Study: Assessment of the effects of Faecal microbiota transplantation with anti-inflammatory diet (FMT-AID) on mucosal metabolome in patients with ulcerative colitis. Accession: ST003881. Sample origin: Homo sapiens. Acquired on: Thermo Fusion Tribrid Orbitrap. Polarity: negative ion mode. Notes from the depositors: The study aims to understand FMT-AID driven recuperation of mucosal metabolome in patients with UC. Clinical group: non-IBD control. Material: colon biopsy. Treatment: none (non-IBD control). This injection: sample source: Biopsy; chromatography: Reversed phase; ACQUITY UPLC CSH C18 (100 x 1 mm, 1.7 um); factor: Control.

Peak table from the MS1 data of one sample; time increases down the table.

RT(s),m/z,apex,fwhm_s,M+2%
743,302.8994,1.4e4,64,-
743,135.8946,1.2e4,75,-
743,346.0560,9.7e3,64,-
743,290.8736,9.6e3,36,-
743,357.9218,8.5e3,25,-
743,185.9161,7.9e3,44,-
743,241.0120,7.1e3,14,-
745,119.9468,7.8e4,73,-
745,92.9278,2.8e4,57,-
745,193.9519,2.4e4,64,-
745,271.9294,1.7e4,59,-
745,131.9514,1.1e4,57,-
745,116.9141,1.0e4,43,-
745,240.0807,9.6e3,89,-
747,219.9516,2.6e4,75,-
747,203.8863,1.8e4,46,-
747,323.0288,1.5e4,60,-
747,112.9715,1.3e4,55,-
749,91.0132,3.8e4,12,-
749,136.8628,1.6e4,14,-
749,351.9050,1.4e4,44,-
749,235.8582,1.1e4,30,-
749,331.8463,9.4e3,34,-
749,342.0598,9.3e3,66,-
749,178.9631,9.0e3,39,-
749,174.9612,8.9e3,14,-
749,176.8841,6.9e3,34,-
750,104.9537,6.1e4,84,-
750,94.9249,1.8e4,64,-
750,172.8678,1.1e4,68,-
750,233.8611,1.1e4,52,-
750,195.9533,1.0e4,30,-
750,269.8380,8.6e3,25,-
750,213.8799,8.3e3,55,-
750,197.0222,7.2e3,21,-
752,201.8892,2.8e4,48,-
752,174.8871,2.3e4,69,-
752,213.9151,1.9e4,59,-
752,165.8943,1.7e4,68,-
752,324.5294,7.7e3,23,-
752,256.8464,6.7e3,14,-
754,211.9181,5.6e4,53,-
754,177.9569,3.3e4,73,-
754,134.8659,3.2e4,60,-
754,289.9343,1.8e4,66,-
754,157.8629,7.2e3,37,-
754,232.9319,5.7e3,18,-
756,547.9575,2.5e4,28,-
756,279.8667,1.4e4,43,-
756,126.8809,8.5e3,55,-
756,271.8350,8.3e3,30,-
756,136.9322,8.0e3,59,-
757,127.8701,1.3e4,61,-
757,281.8637,1.2e4,44,-
757,222.9478,1.0e4,64,-
757,257.0070,9.1e3,41,-
757,228.9030,6.1e3,20,-
759,267.8481,5.6e4,53,-
759,163.8973,4.8e4,75,-
759,146.9232,3.3e4,9,-
759,119.9074,3.2e4,73,-
759,169.8335,3.0e4,48,-
759,317.8305,2.2e4,62,-
759,259.8163,2.0e4,41,-
759,136.9644,1.4e4,59,-
759,173.5395,1.3e4,25,-
759,269.8451,1.1e4,46,-
759,166.9750,9.9e3,14,-
759,296.8905,8.0e3,41,-
759,284.9913,7.7e3,12,-
759,254.9913,7.0e3,16,-
759,156.0301,6.2e3,16,-
761,219.8454,6.4e4,55,-
761,136.8916,3.6e4,69,-
761,91.0059,2.7e4,12,-
761,261.9395,9.3e3,52,-
761,91.0083,9.1e3,12,-
761,143.9352,8.1e3,25,-
761,338.8745,7.0e3,11,-
761,164.8973,6.6e3,16,-
763,265.8510,7.2e4,59,-
763,255.8222,6.1e4,46,-
763,134.8647,4.8e4,68,-
763,217.8656,4.3e4,59,-
763,221.8425,4.1e4,57,-
763,162.8390,3.0e4,64,-
763,160.8419,3.0e4,64,-
763,187.8738,1.5e4,57,-
763,164.8361,9.5e3,57,-
763,229.0120,8.1e3,93,-
763,208.9343,7.5e3,21,-
765,257.8193,5.9e4,44,-
765,207.8368,4.8e4,51,-
765,167.8366,4.2e4,43,-
765,91.0128,2.8e4,11,-
765,138.9801,1.9e4,70,-
765,171.8319,1.5e4,30,-
765,153.8685,1.4e4,44,-
765,281.8545,9.5e3,59,-
765,185.8750,9.4e3,48,-
